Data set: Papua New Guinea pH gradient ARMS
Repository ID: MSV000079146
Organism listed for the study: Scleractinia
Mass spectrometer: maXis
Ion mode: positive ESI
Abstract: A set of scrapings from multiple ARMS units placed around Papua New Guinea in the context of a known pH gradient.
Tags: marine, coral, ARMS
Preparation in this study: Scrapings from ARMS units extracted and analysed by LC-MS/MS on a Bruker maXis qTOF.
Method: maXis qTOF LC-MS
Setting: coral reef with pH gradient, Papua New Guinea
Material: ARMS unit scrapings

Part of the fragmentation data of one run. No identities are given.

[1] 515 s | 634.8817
- Vs, >50%: 226.9532
- S, 20-50%: 158.9635, 227.9562
- M, 5-20%: 159.9712, 200.9537, 224.9234, 271.0858, 277.0988, 280.8951, 294.9420, 300.1979, 309.1251, 362.9168, 363.9262, 368.2825, 381.2968, 430.9175, 572.4124, 572.4552, 588.4888, 616.8580, 631.4356

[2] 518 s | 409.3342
- Vs, >50%: 135.0000, 174.9904, 203.0665, 243.0669, 243.2873, 371.1559

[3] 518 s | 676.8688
- Vs, >50%: 200.9528, 226.9486
- S, 20-50%: 336.9294
- M, 5-20%: 197.9713, 264.9247, 266.9661, 268.9370, 270.9807, 357.8353, 384.2205, 404.9135, 411.4835, 419.3526, 446.9258, 451.2106, 515.8863, 531.8789, 545.2772, 560.8575, 603.8333, 605.3748, 674.4203

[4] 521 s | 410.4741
- Vs, >50%: 410.4715
- M, 5-20%: 113.1311, 157.1345, 162.9400, 181.0794, 184.8833, 186.2198, 236.1698, 255.1692, 408.3896
- W, <5%: 200.2519, 292.1461, 317.8390, 341.2277, 346.1975, 367.3742, 372.1540, 407.1156

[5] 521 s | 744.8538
- Vs, >50%: 385.2335
- S, 20-50%: 386.2418, 472.9065
- M, 5-20%: 173.0558, 200.9475, 226.9537, 265.9627, 336.9211, 381.3028, 383.3165, 387.2346, 404.9099, 430.9039, 433.9251, 474.8223, 487.2533, 525.2499, 537.8954, 540.8893, 608.8622, 634.8862, 728.5123

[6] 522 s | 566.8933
- Vs, >50%: 226.9530
- S, 20-50%: 158.9629
- M, 5-20%: 132.9844, 159.9737, 205.0852, 213.1517, 226.1518, 235.1279, 292.9629, 309.1216, 317.1402, 320.1812, 330.9174, 353.3173, 362.9360, 368.8823, 371.1524, 385.2357, 459.3343, 485.8877, 563.3682, 563.4344

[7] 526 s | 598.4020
- Vs, >50%: 598.4025
- S, 20-50%: 226.9503, 294.9430, 595.4175
- M, 5-20%: 157.1026, 235.1257, 247.1653, 318.2552, 326.9089, 347.2399, 362.9373, 363.9427, 379.9276, 430.9063, 461.8517, 465.2796, 496.8697, 498.8280, 580.3889, 582.8222, 596.3186, 596.4059

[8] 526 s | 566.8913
- Vs, >50%: 226.9519
- M, 5-20%: 104.1046, 158.9652, 159.9667, 227.9533, 266.1225, 270.9787, 293.0593, 294.8643, 309.1296, 323.2200, 333.2723, 352.9184, 362.9277, 366.8948, 367.3257, 413.2798, 429.0153, 451.2633, 550.2588, 565.3275, 565.3701

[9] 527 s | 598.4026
- Vs, >50%: 598.4015
- S, 20-50%: 110.1017, 151.1092, 226.9584, 237.1165, 258.9159, 270.9721, 279.2108, 291.1647, 326.9050, 357.9122, 385.2410, 420.8882, 425.2929, 430.9195, 472.8915, 521.4135
- M, 5-20%: 296.1472, 344.9149, 507.2059, 523.2602, 549.1949

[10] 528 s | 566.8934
- Vs, >50%: 158.9668, 226.9525
- M, 5-20%: 180.0764, 181.0873, 227.9571, 230.9234, 251.1224, 295.8791, 297.0339, 342.8727, 357.2711, 362.9359, 386.2324, 415.4862, 472.3923, 475.7765, 480.3934, 520.1536, 522.2300, 564.4599, 564.5308, 565.3506

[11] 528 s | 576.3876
- Vs, >50%: 576.3839
- S, 20-50%: 158.9659, 573.4555
- M, 5-20%: 200.9509, 216.9222, 226.9472, 239.9650, 243.9443, 248.9353, 278.2064, 288.9200, 307.1443, 311.0525, 334.3183, 371.1716, 378.9221, 445.3792, 456.8765, 472.8855, 544.8595, 569.3215, 574.4512

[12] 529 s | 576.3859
- Vs, >50%: 576.3850
- S, 20-50%: 226.9443
- M, 5-20%: 158.9606, 160.9289, 200.9534, 232.1252, 304.9747, 306.8943, 364.9438, 371.0714, 372.1494, 372.9061, 383.1093, 407.2634, 421.9034, 423.1306, 472.9130, 515.3438, 540.3481, 573.3165, 574.3796, 574.4273

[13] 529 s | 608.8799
- Vs, >50%: 200.9527
- M, 5-20%: 158.9682, 226.9512, 231.0955, 239.2377, 242.9365, 263.1299, 268.9630, 270.0804, 270.1295, 336.9295, 341.2380, 366.1919, 367.1866, 385.1844, 391.1954, 446.9171, 576.3815, 576.8673, 576.9103, 577.4070, 607.3592

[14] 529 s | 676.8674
- Vs, >50%: 200.9521
- S, 20-50%: 226.9488, 336.9271, 675.2637
- M, 5-20%: 147.0843, 158.9674, 174.9535, 265.9751, 268.9323, 268.9516, 270.9708, 320.2093, 323.1862, 333.9416, 338.8379, 338.9295, 362.9203, 378.9061, 404.9191, 410.3336, 421.9116, 448.9347

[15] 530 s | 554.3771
- Vs, >50%: 554.3745
- S, 20-50%: 404.9173
- M, 5-20%: 158.9631, 200.9555, 204.1483, 223.1507, 226.9493, 243.9364, 280.8879, 281.9081, 285.9874, 291.1123, 301.2017, 336.9247, 353.0513, 353.0924, 363.1364, 485.2511, 487.3841, 498.8788, 551.8538, 552.5413

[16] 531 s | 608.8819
- Vs, >50%: 200.9544
- M, 5-20%: 90.9779, 158.9660, 162.1358, 173.0794, 201.9566, 226.9510, 227.0837, 241.1413, 249.1114, 251.1290, 263.1208, 268.9375, 280.8919, 288.9135, 334.2350, 336.9268, 371.1988, 378.9070, 379.9071, 446.8972, 607.3066

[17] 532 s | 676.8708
- Vs, >50%: 200.9523, 226.9467, 336.9267
- S, 20-50%: 372.8909, 430.9167, 582.8867
- M, 5-20%: 128.9553, 242.9242, 265.9590, 268.9426, 333.2308, 335.1809, 349.2624, 362.9318, 367.2783, 367.3050, 378.9218, 404.8934, 405.9152, 514.8972, 591.3497, 611.7422

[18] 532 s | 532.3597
- Vs, >50%: 532.3578
- M, 5-20%: 217.9638, 226.9304, 226.9574, 262.9169, 270.9840, 277.1747, 326.8960, 329.8933, 353.2571, 362.9146, 366.9160, 367.3088, 379.9142, 397.2173, 398.8969, 399.2428, 421.9117, 429.0876, 430.8951, 471.0864, 473.3045

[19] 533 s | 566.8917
- Vs, >50%: 158.9620, 226.9512
- S, 20-50%: 532.3313
- M, 5-20%: 142.9359, 209.1258, 225.1140, 255.1081, 294.8524, 294.9276, 323.6691, 367.3130, 433.2525, 455.3283, 488.2232, 499.3185, 505.2730, 506.3293, 532.2271, 532.3754, 532.8630, 533.3709, 563.4614

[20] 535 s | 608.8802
- Vs, >50%: 200.9527
- S, 20-50%: 226.9486, 336.9301
- M, 5-20%: 129.9905, 201.9595, 202.9477, 263.1240, 265.9603, 267.9724, 268.9497, 283.1043, 310.9335, 337.9345, 343.1053, 345.2467, 404.9062, 405.9240, 495.2284, 548.2652, 606.3801, 606.9144, 607.2901

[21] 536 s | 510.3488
- Vs, >50%: 510.3460
- M, 5-20%: 158.9611, 172.0338, 185.0432, 188.1068, 198.1063, 200.9596, 226.9619, 297.1304, 303.1433, 306.8936, 307.9579, 320.9585, 357.1325, 362.9251, 374.8775, 434.8961, 454.1249, 466.6662, 468.8054, 507.3393, 508.0882

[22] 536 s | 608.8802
- Vs, >50%: 200.9538
- S, 20-50%: 158.9611, 336.9232, 607.2845
- M, 5-20%: 201.0019, 201.9569, 226.9543, 236.1303, 242.9186, 327.2427, 340.1443, 364.8689, 378.9098, 380.9205, 402.2717, 428.8784, 442.8342, 544.4052, 547.2612, 592.2759, 606.3953, 606.7579

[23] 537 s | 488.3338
- Vs, >50%: 488.3383
- S, 20-50%: 200.9521, 216.9255, 226.9490, 252.1583, 336.9403
- M, 5-20%: 116.9951, 158.9636, 168.9234, 198.9559, 218.9144, 231.1385, 243.9402, 267.1392, 282.9605, 301.2129, 377.3477, 383.2078, 423.1728, 447.2930, 485.3841, 486.4984

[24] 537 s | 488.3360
- Vs, >50%: 200.9544, 226.9574
- S, 20-50%: 140.9610, 158.9608, 174.9484, 214.9598, 216.9105, 216.9310, 217.9434, 237.9715, 265.9564, 270.2770, 336.9142, 352.9171, 353.2649, 362.2803, 413.2742, 428.2309, 443.1266, 455.2657, 457.1190, 485.3701

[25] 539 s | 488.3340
- Vs, >50%: 488.3351
- M, 5-20%: 150.1294, 179.0685, 193.1073, 200.9558, 216.9275, 217.1189, 226.9534, 264.9220, 268.9507, 285.9208, 308.9190, 315.1801, 457.3365, 484.5512, 485.3050, 485.3839, 486.3709
- W, <5%: 406.8348

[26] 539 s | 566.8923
- Vs, >50%: 226.9524
- S, 20-50%: 158.9640
- M, 5-20%: 90.9798, 130.0722, 147.0871, 158.1091, 160.9646, 212.9050, 227.9453, 243.1729, 261.1682, 273.1642, 294.1566, 294.2795, 294.9371, 416.1116, 416.7208, 433.2871, 497.3315, 532.8535, 535.2220, 564.4510

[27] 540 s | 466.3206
- Vs, >50%: 329.2405, 466.3211
- M, 5-20%: 129.9841, 158.9615, 200.9630, 226.9481, 264.9099, 265.9669, 303.9173, 315.1952, 329.8697, 330.2371, 331.2592, 398.2434, 398.8871, 404.3630, 419.1143, 423.2476, 439.2243, 444.2436, 449.2493, 464.2965

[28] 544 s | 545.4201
- Vs, >50%: 545.4165
- M, 5-20%: 118.9775, 304.9063, 517.4158
- W, <5%: 107.9528, 129.9906, 200.9512, 206.8908, 216.9285, 230.9450, 245.1945, 255.9300, 271.1748, 283.2687, 315.2228, 317.2791, 345.0991, 477.3633, 487.3901, 541.1552, 542.0120, 542.3781

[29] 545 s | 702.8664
- Vs, >50%: 226.9529
- S, 20-50%: 158.9622, 362.9290
- M, 5-20%: 90.9761, 151.9959, 200.9534, 227.9605, 229.0014, 294.9434, 336.1154, 356.2719, 393.2975, 423.2344, 430.9108, 431.9257, 438.9356, 548.8536, 554.8378, 567.3584, 624.8428, 695.8419, 699.6532

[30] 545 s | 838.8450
- Vs, >50%: 226.9558, 362.9295, 430.9125
- S, 20-50%: 294.9462, 498.9025, 566.8903, 702.8609
- M, 5-20%: 158.9662, 184.0834, 363.9337, 382.9119, 404.9106, 416.8552, 431.9339, 432.3518, 433.8801, 491.2466, 569.8499, 702.7889, 715.9287, 765.1567, 828.8401

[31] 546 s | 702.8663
- Vs, >50%: 226.9496
- S, 20-50%: 294.9475
- M, 5-20%: 158.9596, 200.9510, 226.9878, 227.9453, 228.9620, 277.1719, 296.9312, 323.2120, 362.8415, 362.9281, 394.2567, 404.9182, 430.9107, 454.1669, 559.3701, 620.4075, 633.4079, 633.9289, 699.3997, 700.3895

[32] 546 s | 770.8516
- Vs, >50%: 226.9532
- S, 20-50%: 294.9395, 362.9221
- M, 5-20%: 144.9276, 226.8618, 227.9603, 260.2394, 344.8806, 363.9340, 403.3419, 410.1208, 413.2549, 414.8661, 428.8781, 430.8646, 430.9135, 431.9086, 498.8977, 556.8594, 587.4661, 702.8091, 767.5082

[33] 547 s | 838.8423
- Vs, >50%: 226.9508, 430.9115
- S, 20-50%: 294.9372, 362.9274, 566.8796
- M, 5-20%: 364.9342, 365.9376, 366.3832, 431.9148, 431.9458, 446.4218, 465.2224, 498.9035, 556.8594, 563.8600, 634.8663, 636.3765, 696.9755, 702.8378, 761.8179, 770.8310, 804.8141

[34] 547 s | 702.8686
- Vs, >50%: 226.9509
- S, 20-50%: 362.9241
- M, 5-20%: 158.9659, 227.9554, 228.9585, 229.2839, 294.9347, 306.8754, 361.3421, 362.8483, 363.9220, 366.8969, 378.9139, 430.8990, 430.9240, 436.8519, 438.5090, 560.1553, 566.8638, 697.4839, 699.3668, 699.5983

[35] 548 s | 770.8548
- Vs, >50%: 226.9514
- S, 20-50%: 294.9379, 430.9150
- M, 5-20%: 158.9651, 164.1793, 200.9563, 227.9508, 339.0615, 362.9273, 363.9352, 397.2490, 406.9302, 413.2535, 415.9158, 433.9160, 498.9056, 500.1421, 505.8553, 566.8969, 566.9301, 705.8500, 767.4681

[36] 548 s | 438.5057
- Vs, >50%: 438.5010
- M, 5-20%: 214.2453, 261.1901, 279.1795, 329.2466
- W, <5%: 173.0764, 200.9563, 242.2763, 243.2810, 314.6673, 351.2065, 369.2910, 371.1730, 375.1694, 381.1525, 397.2927, 436.4860

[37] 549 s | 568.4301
- Vs, >50%: 226.9513
- S, 20-50%: 121.1002, 158.9623, 476.3596
- M, 5-20%: 107.0860, 157.1027, 158.1090, 171.1177, 175.1459, 183.1187, 184.1239, 185.1323, 195.1190, 201.1629, 202.1643, 209.1332, 223.1466, 227.1767, 259.2098, 265.1985, 283.1993, 478.3791

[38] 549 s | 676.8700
- Vs, >50%: 338.3404, 404.9134
- S, 20-50%: 226.9507, 321.3150, 336.9214, 472.9010
- M, 5-20%: 200.9482, 237.2200, 238.1466, 256.9399, 268.9365, 285.1841, 303.2990, 336.9875, 339.3483, 362.9274, 404.9942, 405.9078, 514.9112, 540.8866, 542.8085, 608.8916

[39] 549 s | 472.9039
- Vs, >50%: 200.9527
- S, 20-50%: 336.9211, 360.3260
- M, 5-20%: 132.9019, 135.0580, 158.9660, 197.9744, 226.9508, 267.9657, 268.9342, 270.9811, 283.1544, 288.0379, 345.0876, 356.3240, 360.2531, 360.3701, 361.3186, 429.2779, 430.9330, 470.3472, 471.3766

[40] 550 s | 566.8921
- Vs, >50%: 226.9495
- S, 20-50%: 158.9633
- M, 5-20%: 119.0837, 133.1013, 139.0021, 157.0981, 159.1115, 171.1196, 191.1404, 199.1439, 201.1711, 211.1471, 219.1970, 224.1512, 235.1525, 237.1710, 239.1797, 269.1823, 277.1910, 361.3503, 364.2720, 476.3686

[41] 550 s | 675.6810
- Vs, >50%: 200.9503, 338.3419
- S, 20-50%: 321.3181, 336.9255, 339.3454
- M, 5-20%: 109.0992, 163.1459, 170.1775, 209.1898, 223.2463, 225.2251, 226.9524, 228.2278, 232.0863, 251.2456, 254.2499, 303.3060, 335.1742, 337.1031, 337.9344, 393.3168, 472.8988

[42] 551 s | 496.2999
- Vs, >50%: 158.9656, 226.9519
- M, 5-20%: 90.9740, 158.0865, 196.1055, 227.0087, 237.1496, 265.1649, 357.1660, 360.3208, 361.3153, 361.3340, 401.2821, 409.1984, 422.4604, 429.2952, 470.2712, 479.2429, 493.3257, 494.2367, 494.5711
- W, <5%: 292.1801

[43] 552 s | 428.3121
- Vs, >50%: 158.9625
- S, 20-50%: 109.1025, 226.9547
- M, 5-20%: 90.9777, 110.1137, 312.2855, 358.2721, 361.3374, 369.2375, 387.3006, 426.3495

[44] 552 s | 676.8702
- Vs, >50%: 200.9523, 336.9266
- M, 5-20%: 106.9684, 121.1031, 158.9671, 172.1247, 195.0587, 247.2299, 265.9573, 268.9470, 282.2907, 304.3184, 305.1348, 307.2102, 321.3102, 336.1180, 338.2046, 338.3306, 404.9163, 413.2885, 558.8232, 582.8628

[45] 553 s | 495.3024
- Vs, >50%: 495.2973
- S, 20-50%: 158.9642, 226.9505
- M, 5-20%: 90.9758, 90.9909, 123.9404, 162.9397, 174.9509, 176.9810, 200.9534, 261.9078, 357.1398, 360.3166, 361.3184, 377.1533, 426.3011
- W, <5%: 108.0414, 195.1087, 344.1411, 393.2923, 394.2915, 433.3027

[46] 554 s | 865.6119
- Vs, >50%: 393.2983, 495.3000
- S, 20-50%: 394.2953, 496.3013
- M, 5-20%: 158.9616, 226.9488, 295.9404, 360.3162, 362.9273, 420.8821, 447.9206, 465.5177, 472.8893, 473.3438, 497.3133, 497.3255, 499.8617, 591.1898, 660.8242, 664.8618, 709.8104, 760.7895

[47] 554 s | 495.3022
- Vs, >50%: 495.3006
- S, 20-50%: 158.9619, 226.9511
- M, 5-20%: 90.9741, 174.9565, 179.0632, 200.9595, 221.1165, 251.0250, 273.1577, 289.8920, 291.1403, 295.1884, 305.1354, 388.8618, 427.3094, 457.3238, 475.2693, 492.5350, 493.2154
- W, <5%: 181.0795, 218.0847

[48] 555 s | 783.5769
- Vs, >50%: 393.2968
- S, 20-50%: 226.9508, 413.2649
- M, 5-20%: 158.9617, 310.1550, 310.9187, 374.8889, 375.9185, 378.9161, 394.3054, 395.2977, 396.8970, 414.2715, 415.2571, 430.9084, 443.8858, 447.9052, 459.2453, 514.8934, 583.8537, 722.8139, 752.4650

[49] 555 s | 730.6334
- Vs, >50%: 393.2970
- S, 20-50%: 394.3042
- M, 5-20%: 184.0711, 200.9511, 226.9530, 242.9247, 311.9134, 329.2437, 336.9329, 359.2152, 365.1045, 390.9799, 395.3404, 395.9144, 420.8873, 456.8600, 469.1284, 686.2145, 686.2534, 687.3157, 728.4101, 729.0123

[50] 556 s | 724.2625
- Vs, >50%: 683.2366, 685.2333
- S, 20-50%: 684.2369, 686.2336
- M, 5-20%: 265.9634, 336.9236, 653.2214, 689.7247, 701.2659
- W, <5%: 226.9520, 382.9904, 383.1735, 394.2894, 394.3289, 404.9072, 472.9046, 540.9060, 608.8737, 651.2189, 651.4119, 695.9374, 722.6014

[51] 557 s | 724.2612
- Vs, >50%: 683.2300, 684.2311, 685.2316
- M, 5-20%: 187.1363, 226.9503, 334.0205, 360.3403, 362.9327, 385.2403, 393.3025, 404.9308, 435.9011, 456.8262, 493.8346, 514.8936, 540.8773, 560.4913, 608.9041, 683.3076, 686.2325, 686.3251, 724.2663

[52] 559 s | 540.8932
- Vs, >50%: 200.9523
- S, 20-50%: 158.9633, 226.9528
- M, 5-20%: 129.9880, 184.9724, 201.9592, 242.0566, 242.9399, 268.9339, 270.2802, 270.9856, 333.3001, 352.1510, 365.1952, 378.9220, 440.2239, 444.9718, 475.3293, 484.3008, 505.3098, 521.4433, 539.3591

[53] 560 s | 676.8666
- Vs, >50%: 200.9522, 336.9276
- S, 20-50%: 226.9499, 268.9442
- M, 5-20%: 116.0541, 120.0783, 158.9710, 228.9590, 265.9595, 271.1221, 294.9387, 308.1882, 313.0954, 340.2726, 362.9244, 405.9320, 467.2421, 475.3429, 540.9012, 582.8782, 608.8770, 673.4226

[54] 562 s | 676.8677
- Vs, >50%: 200.9534, 336.9261
- S, 20-50%: 226.9542, 404.9054
- M, 5-20%: 158.9671, 179.1435, 197.9722, 264.9355, 265.9634, 337.9432, 381.2902, 395.3016, 430.9218, 447.8959, 468.9355, 479.3444, 490.2993, 542.3742, 582.8749, 606.4126, 615.4669, 621.3960

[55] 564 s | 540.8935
- Vs, >50%: 200.9530
- S, 20-50%: 158.9704, 226.9446, 336.9270, 378.9082
- M, 5-20%: 174.9514, 197.9747, 201.9540, 202.9734, 226.9621, 243.9371, 258.2945, 265.9565, 267.9628, 268.9367, 298.9067, 311.9347, 362.9252, 382.3123, 428.8909, 447.9036, 539.2787

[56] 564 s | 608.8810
- Vs, >50%: 200.9531
- M, 5-20%: 158.9611, 174.9330, 200.9230, 201.9539, 203.2485, 226.9482, 236.1426, 243.9402, 245.1415, 247.0898, 251.0724, 266.0052, 268.9443, 270.9753, 294.9253, 336.9301, 362.9252, 446.8428, 514.8575, 602.1537, 606.4149

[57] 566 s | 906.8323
- Vs, >50%: 226.9525, 430.9142
- S, 20-50%: 158.9622, 498.8949, 566.8881
- M, 5-20%: 242.9219, 259.9113, 352.8992, 362.9270, 395.9187, 402.9428, 431.9165, 434.9130, 472.9212, 491.1540, 498.8270, 499.8936, 563.9979, 634.8916, 770.8340, 771.6003, 783.0526

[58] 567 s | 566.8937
- Vs, >50%: 158.9640, 226.9517
- M, 5-20%: 109.0953, 147.1405, 149.1364, 158.1218, 173.1392, 184.1230, 193.1048, 199.1331, 199.1724, 209.1309, 211.1479, 225.1583, 237.1593, 248.1485, 265.2009, 267.2111, 304.2188, 310.9200, 419.0771, 443.3626

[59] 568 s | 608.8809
- Vs, >50%: 200.9533, 336.9277, 404.9168
- S, 20-50%: 158.9612, 226.9511, 270.9818, 472.9043
- M, 5-20%: 123.0421, 143.9449, 200.9092, 244.9736, 267.9697, 310.9026, 310.9377, 327.1389, 337.9117, 362.9274, 473.8916, 475.8822, 491.3354, 494.8929, 515.9020

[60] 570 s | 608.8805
- Vs, >50%: 200.9530
- S, 20-50%: 226.9515, 336.9342
- M, 5-20%: 106.9504, 158.9674, 171.0073, 184.0649, 197.9695, 201.8611, 201.9544, 202.9512, 242.9223, 243.9408, 249.1813, 252.1241, 268.9644, 270.9788, 362.9280, 473.9049, 514.9054, 570.4164, 605.4070
